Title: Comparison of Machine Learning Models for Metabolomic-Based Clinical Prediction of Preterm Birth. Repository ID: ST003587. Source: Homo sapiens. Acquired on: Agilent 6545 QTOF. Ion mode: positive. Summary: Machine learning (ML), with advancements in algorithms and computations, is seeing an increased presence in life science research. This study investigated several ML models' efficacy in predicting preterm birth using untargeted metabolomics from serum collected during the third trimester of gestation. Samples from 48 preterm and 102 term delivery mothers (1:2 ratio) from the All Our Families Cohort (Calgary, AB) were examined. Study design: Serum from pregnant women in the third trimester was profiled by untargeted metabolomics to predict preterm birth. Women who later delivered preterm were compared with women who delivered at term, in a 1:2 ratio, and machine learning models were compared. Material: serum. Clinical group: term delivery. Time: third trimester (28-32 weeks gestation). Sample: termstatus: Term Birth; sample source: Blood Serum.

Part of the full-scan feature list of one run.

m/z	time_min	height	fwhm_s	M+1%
366.138	13.77	3.3e2	22	-
447.902	13.79	2.8e2	2	-
101.071	13.79	2.9e2	8	-
116.971	13.80	3.2e2	6	-
323.883	13.83	2.7e2	2	-
100.112	13.83	2.6e2	2	-
365.135	13.85	1.3e3	96	-
337.104	13.86	5.3e2	109	-
447.902	13.86	3.0e2	8	-
366.138	13.88	2.7e2	5	-
70.991	13.89	3.6e2	7	-
379.915	13.90	3.5e2	19	-
244.885	13.91	3.9e2	26	-
113.947	13.91	3.8e2	40	-
86.941	13.91	2.8e2	4	-
323.883	13.94	2.8e2	7	-
260.931	13.97	2.6e2	2	-
633.148	13.98	5.3e2	3	53
160.949	13.99	3.8e2	15	-
366.138	13.99	3.1e2	7	-
102.955	14.01	3.4e2	8	-
101.070	14.05	3.1e2	3	-
388.210	14.05	5.3e2	10	-
412.319	14.06	5.0e2	213	-
447.902	14.06	3.2e2	8	-
427.245	14.07	3.8e2	4	-
708.510	14.07	3.5e2	5	-
341.197	14.07	6.6e2	4	-
542.476	14.07	5.9e2	3	-
409.185	14.07	2.7e2	2	-
519.400	14.08	1.0e3	3	27
382.224	14.08	8.3e2	5	-
617.473	14.08	5.2e2	8	-
450.211	14.09	4.6e2	4	-
384.219	14.09	3.8e2	3	-
64.016	14.09	3.6e2	11	-
144.962	14.09	2.9e2	4	-
494.564	14.10	5.4e2	75	-
86.941	14.11	3.0e2	6	-
70.991	14.11	3.5e2	9	-
